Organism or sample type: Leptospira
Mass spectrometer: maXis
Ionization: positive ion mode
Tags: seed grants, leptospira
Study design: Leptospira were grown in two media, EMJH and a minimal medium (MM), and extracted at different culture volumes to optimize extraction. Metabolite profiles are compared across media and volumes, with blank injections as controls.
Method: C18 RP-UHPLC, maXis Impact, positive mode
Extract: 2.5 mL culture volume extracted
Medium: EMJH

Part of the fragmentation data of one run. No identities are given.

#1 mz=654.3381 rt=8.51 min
m/z | 147.120 | 309.283 | 337.028 | 393.091 | 525.187 | 526.194 | 581.249 | 582.254 | 583.256 | 637.312 | 638.316 | 639.322 | 651.414 | 652.418
RelativeIntensity | 39 | 117 | 107 | 198 | 243 | 58 | 1000 | 342 | 56 | 810 | 329 | 58 | 239 | 101

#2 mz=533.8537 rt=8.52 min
m/z | 89.061 | 95.085 | 121.104 | 131.072 | 133.087 | 135.119 | 177.115 | 184.076 | 247.244 | 265.257 | 283.270 | 309.284 | 310.287 | 349.186
RelativeIntensity | 157 | 52 | 94 | 52 | 237 | 105 | 132 | 49 | 85 | 55 | 81 | 1000 | 211 | 46

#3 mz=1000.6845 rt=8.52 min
m/z | 87.045 | 89.061 | 111.046 | 133.088 | 155.073 | 177.114 | 307.267 | 309.283 | 310.287 | 311.292 | 323.262 | 353.312 | 983.665 | 1000.687
RelativeIntensity | 22 | 74 | 26 | 161 | 43 | 87 | 32 | 1000 | 209 | 27 | 42 | 37 | 38 | 114

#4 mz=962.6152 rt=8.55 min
m/z | 89.061 | 133.089 | 177.115 | 199.136 | 213.153 | 305.255 | 307.267 | 309.284 | 310.287 | 311.290 | 323.260 | 959.594 | 960.685 | 962.619
RelativeIntensity | 283 | 517 | 220 | 66 | 64 | 82 | 139 | 739 | 271 | 70 | 143 | 71 | 112 | 1000

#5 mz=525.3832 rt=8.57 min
m/z | 133.088 | 195.129 | 217.108 | 309.286 | 310.288 | 522.274 | 522.361 | 522.603 | 523.366 | 523.607 | 525.382
RelativeIntensity | 20 | 18 | 67 | 39 | 18 | 32 | 23 | 370 | 167 | 121 | 1000

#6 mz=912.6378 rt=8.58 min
m/z | 87.045 | 89.061 | 131.072 | 133.088 | 155.074 | 177.115 | 287.154 | 305.253 | 307.268 | 309.284 | 310.289 | 323.263 | 331.179 | 912.639
RelativeIntensity | 41 | 158 | 36 | 289 | 57 | 130 | 36 | 38 | 66 | 1000 | 202 | 68 | 32 | 79

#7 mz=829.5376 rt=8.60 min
m/z | 87.044 | 89.061 | 109.103 | 111.046 | 133.088 | 177.116 | 184.076 | 307.269 | 309.285 | 310.289 | 311.296 | 323.264 | 827.522 | 829.538
RelativeIntensity | 53 | 203 | 50 | 68 | 374 | 120 | 176 | 103 | 811 | 254 | 49 | 70 | 48 | 1000

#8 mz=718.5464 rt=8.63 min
m/z | 133.088 | 177.116 | 184.077 | 239.241 | 265.257 | 282.284 | 309.285 | 575.508 | 576.511 | 577.526 | 578.531 | 579.537 | 715.468 | 716.467
RelativeIntensity | 84 | 47 | 570 | 52 | 64 | 59 | 53 | 90 | 46 | 1000 | 445 | 111 | 201 | 96

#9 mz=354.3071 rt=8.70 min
m/z | 95.087 | 123.119 | 142.161 | 143.165 | 245.228 | 263.247 | 280.269 | 312.297 | 313.298 | 354.308
RelativeIntensity | 65 | 60 | 83 | 51 | 68 | 93 | 454 | 1000 | 207 | 140

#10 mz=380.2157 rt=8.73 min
m/z | 131.001 | 140.992 | 143.003 | 153.023 | 157.018 | 174.993 | 176.989 | 181.056 | 185.014 | 189.010 | 199.028 | 203.025 | 337.178 | 355.201
RelativeIntensity | 262 | 164 | 298 | 168 | 193 | 562 | 164 | 180 | 452 | 1000 | 299 | 389 | 199 | 251

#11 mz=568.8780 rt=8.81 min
m/z | 89.061 | 95.087 | 109.103 | 121.103 | 133.089 | 135.120 | 147.119 | 177.115 | 247.246 | 265.258 | 273.262 | 291.275 | 292.278 | 335.301
RelativeIntensity | 366 | 311 | 468 | 233 | 423 | 281 | 294 | 239 | 254 | 468 | 255 | 1000 | 272 | 830

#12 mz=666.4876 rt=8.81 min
m/z | 89.061 | 111.046 | 133.089 | 177.116 | 239.240 | 251.131 | 265.146 | 279.160 | 283.184 | 283.269 | 284.272 | 309.286 | 367.292 | 663.490
RelativeIntensity | 28 | 61 | 53 | 24 | 27 | 96 | 92 | 50 | 28 | 1000 | 190 | 73 | 36 | 28

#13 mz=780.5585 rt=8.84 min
m/z | 89.061 | 111.046 | 133.089 | 146.985 | 177.116 | 184.078 | 265.259 | 291.273 | 309.285 | 310.289 | 311.292 | 393.307 | 763.534 | 764.537
RelativeIntensity | 48 | 38 | 115 | 28 | 44 | 96 | 67 | 29 | 1000 | 219 | 29 | 66 | 57 | 36

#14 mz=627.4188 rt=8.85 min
m/z | 133.090 | 184.076 | 247.133 | 251.132 | 283.269 | 284.275 | 309.284 | 310.284 | 327.230 | 333.207 | 343.227 | 355.073 | 625.432 | 627.419
RelativeIntensity | 28 | 44 | 14 | 28 | 57 | 24 | 110 | 20 | 16 | 16 | 15 | 14 | 26 | 1000

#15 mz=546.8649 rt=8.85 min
m/z | 89.061 | 95.087 | 109.103 | 111.046 | 121.102 | 133.089 | 135.084 | 135.119 | 147.120 | 273.262 | 291.274 | 292.276 | 309.287 | 335.301
RelativeIntensity | 252 | 448 | 639 | 268 | 231 | 503 | 321 | 228 | 342 | 447 | 820 | 311 | 451 | 1000

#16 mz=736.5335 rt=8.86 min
m/z | 89.061 | 111.046 | 129.057 | 133.089 | 177.116 | 184.078 | 265.258 | 291.275 | 309.286 | 310.289 | 311.293 | 393.309 | 719.508 | 720.508
RelativeIntensity | 33 | 30 | 21 | 74 | 32 | 36 | 44 | 22 | 1000 | 229 | 29 | 49 | 35 | 21

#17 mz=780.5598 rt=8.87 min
m/z | 89.062 | 111.047 | 133.089 | 146.984 | 177.117 | 184.078 | 265.258 | 309.285 | 310.288 | 311.294 | 371.236 | 393.307 | 763.534 | 764.535
RelativeIntensity | 86 | 63 | 193 | 41 | 101 | 323 | 50 | 1000 | 177 | 32 | 38 | 66 | 116 | 76

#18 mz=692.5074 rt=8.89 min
m/z | 89.062 | 111.046 | 133.089 | 265.258 | 309.286 | 310.290 | 311.293 | 393.309 | 675.482
RelativeIntensity | 29 | 29 | 41 | 31 | 1000 | 219 | 26 | 29 | 21

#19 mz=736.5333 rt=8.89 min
m/z | 89.062 | 111.047 | 129.058 | 133.089 | 177.117 | 184.078 | 265.258 | 309.286 | 310.289 | 311.294 | 327.208 | 393.308 | 719.507 | 720.510
RelativeIntensity | 66 | 71 | 28 | 140 | 54 | 103 | 56 | 1000 | 217 | 34 | 39 | 49 | 95 | 50

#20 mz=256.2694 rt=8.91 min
m/z | 70.067 | 83.086 | 84.082 | 98.097 | 238.258 | 256.270
RelativeIntensity | 95 | 43 | 263 | 64 | 127 | 1000

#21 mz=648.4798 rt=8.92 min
m/z | 111.046 | 133.089 | 265.258 | 309.286 | 310.289 | 311.292
RelativeIntensity | 27 | 25 | 32 | 1000 | 224 | 22

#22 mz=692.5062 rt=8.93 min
m/z | 81.035 | 89.061 | 111.046 | 133.089 | 177.117 | 265.258 | 283.181 | 284.184 | 309.286 | 310.289 | 549.499 | 550.496 | 675.480 | 676.481
RelativeIntensity | 38 | 107 | 173 | 240 | 103 | 35 | 216 | 35 | 1000 | 193 | 75 | 37 | 253 | 140

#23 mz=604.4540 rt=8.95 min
m/z | 111.046 | 133.089 | 195.127 | 265.260 | 309.286 | 310.290 | 311.293 | 587.429 | 601.441 | 602.445
RelativeIntensity | 48 | 23 | 26 | 30 | 1000 | 233 | 24 | 22 | 87 | 37

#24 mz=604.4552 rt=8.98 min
m/z | 83.052 | 89.062 | 111.047 | 133.089 | 177.117 | 195.128 | 265.260 | 307.309 | 309.286 | 310.291 | 587.428 | 588.435 | 601.437 | 602.437
RelativeIntensity | 55 | 46 | 246 | 59 | 38 | 102 | 35 | 44 | 1000 | 214 | 105 | 63 | 105 | 38

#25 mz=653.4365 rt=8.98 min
m/z | 89.062 | 133.089 | 177.116 | 184.077 | 265.261 | 283.268 | 307.304 | 309.286 | 310.291 | 311.297 | 371.180 | 651.414 | 651.469 | 653.437
RelativeIntensity | 19 | 33 | 17 | 11 | 49 | 19 | 15 | 200 | 64 | 37 | 15 | 11 | 11 | 1000

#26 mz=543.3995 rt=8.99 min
m/z | 87.047 | 95.087 | 111.049 | 133.092 | 135.118 | 184.081 | 309.287 | 310.292 | 373.325 | 523.370 | 540.384 | 540.561 | 541.383 | 543.396
RelativeIntensity | 64 | 112 | 60 | 59 | 47 | 95 | 1000 | 308 | 51 | 67 | 82 | 57 | 250 | 164

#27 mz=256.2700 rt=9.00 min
m/z | 67.055 | 69.071 | 70.067 | 81.070 | 83.087 | 84.083 | 85.104 | 97.099 | 98.099 | 196.211 | 210.226 | 238.258 | 239.260 | 256.271
RelativeIntensity | 29 | 51 | 98 | 37 | 113 | 297 | 25 | 33 | 75 | 25 | 28 | 277 | 36 | 1000

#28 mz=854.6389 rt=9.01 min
m/z | 89.062 | 109.103 | 133.089 | 177.117 | 184.078 | 283.268 | 291.276 | 307.274 | 309.286 | 310.289 | 335.302 | 336.306 | 851.557 | 854.638
RelativeIntensity | 122 | 45 | 181 | 69 | 56 | 67 | 139 | 64 | 230 | 76 | 1000 | 292 | 39 | 77

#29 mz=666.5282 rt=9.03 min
m/z | 89.062 | 95.088 | 133.090 | 134.093 | 177.117 | 221.142 | 239.155 | 283.184 | 309.288 | 311.302 | 321.321 | 327.210 | 328.214 | 666.526
RelativeIntensity | 375 | 65 | 969 | 113 | 416 | 68 | 89 | 125 | 209 | 107 | 113 | 1000 | 230 | 78

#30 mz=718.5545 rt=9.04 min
m/z | 133.089 | 184.078 | 239.243 | 265.259 | 291.277 | 309.288 | 313.282 | 335.302 | 575.516 | 576.520 | 577.532 | 578.534 | 579.541 | 715.506
RelativeIntensity | 50 | 342 | 67 | 64 | 51 | 50 | 59 | 220 | 275 | 107 | 1000 | 464 | 150 | 65
